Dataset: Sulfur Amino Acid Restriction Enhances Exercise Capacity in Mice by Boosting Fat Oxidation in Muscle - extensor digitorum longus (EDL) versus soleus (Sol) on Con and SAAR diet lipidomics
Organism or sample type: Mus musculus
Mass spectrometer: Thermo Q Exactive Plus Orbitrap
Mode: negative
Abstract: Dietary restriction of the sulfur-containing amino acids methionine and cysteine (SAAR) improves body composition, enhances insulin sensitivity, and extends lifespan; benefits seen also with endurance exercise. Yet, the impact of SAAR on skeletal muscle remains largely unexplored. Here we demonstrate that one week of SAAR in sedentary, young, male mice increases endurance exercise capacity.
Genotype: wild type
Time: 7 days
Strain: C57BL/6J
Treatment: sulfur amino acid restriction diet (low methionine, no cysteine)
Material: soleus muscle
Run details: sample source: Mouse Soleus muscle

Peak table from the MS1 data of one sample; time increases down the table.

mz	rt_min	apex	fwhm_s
625.517	14.91	5.1e5	11
449.254	14.91	3.3e5	11
598.497	14.91	2.2e5	8
890.465	14.94	9.0e5	12
890.591	14.94	7.1e5	10
327.233	14.94	4.4e5	19
845.462	14.94	4.1e5	10
503.265	14.94	3.8e5	11
525.415	14.94	3.2e5	10
968.419	14.94	3.0e5	11
798.544	14.94	1.6e5	8
673.336	14.94	1.4e5	8
835.739	14.94	1.3e5	17
598.542	14.96	4.0e5	15
700.355	14.96	3.1e5	10
892.651	14.96	3.0e5	7
966.419	14.96	2.5e5	12
829.536	14.96	2.2e5	11
904.606	14.96	1.7e5	8
674.512	14.98	6.0e5	19
463.452	14.98	3.5e5	11
846.601	14.98	3.5e5	6
924.549	14.98	2.8e5	6
765.862	14.98	2.6e5	12
683.592	14.98	2.6e5	11
798.602	14.98	2.3e5	12
601.516	14.98	1.7e5	4
866.465	14.98	1.7e5	11
930.537	14.98	1.6e5	12
353.200	14.98	1.5e5	15
692.665	14.98	1.3e5	24
772.666	15.00	4.6e5	47
555.536	15.00	4.5e5	40
728.355	15.00	3.9e5	11
774.637	15.00	3.6e5	26
713.291	15.00	3.2e5	10
789.575	15.00	2.1e5	7
964.507	15.00	1.8e5	12
303.233	15.00	1.7e5	24
655.420	15.00	1.7e5	11
775.616	15.03	4.1e5	25
746.640	15.03	3.6e5	53
732.332	15.03	3.1e5	7
699.601	15.03	3.1e5	15
515.389	15.03	2.1e5	18
686.272	15.03	2.1e5	8
645.539	15.03	1.7e5	4
804.292	15.03	1.5e5	26
830.537	15.03	1.3e5	8
762.634	15.05	7.0e5	22
833.611	15.05	5.9e5	10
806.591	15.05	5.8e5	8
603.572	15.05	4.4e5	10
814.601	15.05	3.9e5	43
642.569	15.05	3.5e5	11
730.539	15.05	3.1e5	11
535.522	15.05	3.0e5	12
696.635	15.05	2.1e5	12
751.693	15.05	2.0e5	39
818.307	15.05	1.9e5	14
824.542	15.05	1.9e5	12
712.530	15.05	1.8e5	11
709.431	15.05	1.8e5	15
970.608	15.05	1.6e5	28
758.948	15.05	1.6e5	36
737.666	15.05	1.6e5	10
529.426	15.05	1.4e5	7
571.497	15.07	1.1e6	12
830.634	15.07	1.1e6	12
695.505	15.07	6.3e5	11
848.541	15.07	5.9e5	11
671.490	15.07	5.4e5	10
736.532	15.07	4.9e5	12
613.517	15.07	3.6e5	10
581.526	15.07	2.3e5	8
915.598	15.07	2.0e5	14
697.589	15.07	1.6e5	11
541.520	15.07	1.6e5	26
610.542	15.10	1.2e6	10
808.278	15.10	4.8e5	11
835.299	15.10	3.5e5	10
751.577	15.10	2.6e5	22
586.497	15.10	1.7e5	7
721.504	15.10	1.5e5	10
550.521	15.10	1.3e5	7
537.525	15.10	1.3e5	11
703.661	15.12	8.0e5	14
770.615	15.12	3.4e5	12
786.546	15.12	2.3e5	10
810.277	15.12	1.6e5	10
848.498	15.12	1.3e5	7
882.622	15.14	8.3e5	10
673.505	15.14	7.9e5	14
782.531	15.14	5.1e5	10
870.580	15.14	4.7e5	8
902.611	15.14	3.2e5	8
988.626	15.14	2.2e5	8
952.627	15.14	1.9e5	10
777.696	15.14	1.7e5	31
882.579	15.14	1.6e5	8
872.580	15.14	1.4e5	14
762.544	15.17	1.0e6	15
976.625	15.17	5.8e5	10
631.604	15.17	2.6e5	13
649.649	15.17	2.3e5	8
897.596	15.17	1.7e5	10
599.318	15.19	1.1e6	8
493.265	15.19	6.2e5	8
626.338	15.19	5.9e5	10
563.766	15.19	4.2e5	11
828.613	15.19	3.2e5	11
852.611	15.19	3.1e5	11
645.346	15.19	2.2e5	8
677.334	15.19	2.0e5	8
669.597	15.19	1.8e5	15
617.457	15.19	1.7e5	10
693.387	15.19	1.6e5	6
535.510	15.19	1.2e5	11
493.250	15.21	6.3e5	8
509.457	15.21	3.2e5	32
761.702	15.21	2.5e5	28
780.514	15.21	2.4e5	8
291.160	15.21	2.3e5	10
467.410	15.21	1.5e5	42
696.614	15.21	1.5e5	7
904.582	15.21	1.4e5	6
247.170	15.21	1.4e5	10
721.643	15.21	1.3e5	37
683.195	15.24	6.4e5	10
849.596	15.24	5.9e5	8
832.608	15.24	4.9e5	10
819.659	15.24	4.8e5	10
854.626	15.24	3.3e5	18
605.588	15.24	3.2e5	15
847.406	15.24	2.6e5	11
850.557	15.24	2.2e5	8
629.130	15.24	2.0e5	7
577.447	15.24	1.3e5	17
808.546	15.26	5.8e5	18
772.584	15.26	4.2e5	10
677.646	15.26	3.4e5	11
627.132	15.26	2.6e5	11
700.623	15.26	1.9e5	10
449.361	15.26	1.7e5	7
813.708	15.26	1.3e5	8
697.506	15.28	9.6e5	11
951.678	15.28	3.2e5	10
789.535	15.28	1.7e5	17
437.436	15.31	7.6e5	36
814.641	15.31	7.3e5	10
886.558	15.31	4.3e5	12
733.708	15.31	3.6e5	11
725.640	15.31	1.9e5	28
856.653	15.31	1.9e5	15
795.633	15.31	1.9e5	10
556.539	15.31	1.8e5	36
685.599	15.31	1.8e5	33
717.677	15.31	1.5e5	19
549.525	15.31	1.2e5	28
775.221	15.33	5.6e5	8
790.594	15.33	3.5e5	8
619.604	15.33	3.0e5	17
817.614	15.33	2.7e5	10
693.512	15.33	2.6e5	7
815.560	15.33	2.2e5	47
863.687	15.33	1.9e5	11
758.615	15.33	1.8e5	22
808.607	15.33	1.5e5	7
969.610	15.33	1.4e5	24
791.832	15.33	1.4e5	8
505.405	15.33	1.3e5	36
771.662	15.35	9.4e5	46
874.557	15.35	8.9e5	12
756.556	15.35	8.6e5	12
837.542	15.35	5.1e5	10
787.656	15.35	4.2e5	18
605.457	15.35	2.5e5	21
625.461	15.35	2.4e5	10
507.478	15.35	2.3e5	29
393.374	15.35	2.2e5	15
760.296	15.35	1.9e5	22
874.471	15.35	1.6e5	6
832.503	15.35	1.5e5	15
955.844	15.35	1.5e5	14
819.744	15.35	1.3e5	25
833.760	15.35	1.3e5	19
914.540	15.35	1.3e5	8
745.609	15.37	6.2e5	17
977.730	15.37	6.0e5	15
729.616	15.37	3.9e5	19
608.453	15.37	2.6e5	10
757.648	15.37	1.8e5	10
855.551	15.37	1.8e5	11
688.529	15.37	1.7e5	8
664.309	15.37	1.7e5	8
634.542	15.37	1.7e5	6
581.435	15.37	1.7e5	12
609.547	15.37	1.5e5	18
615.558	15.37	1.5e5	25
677.985	15.37	1.3e5	17
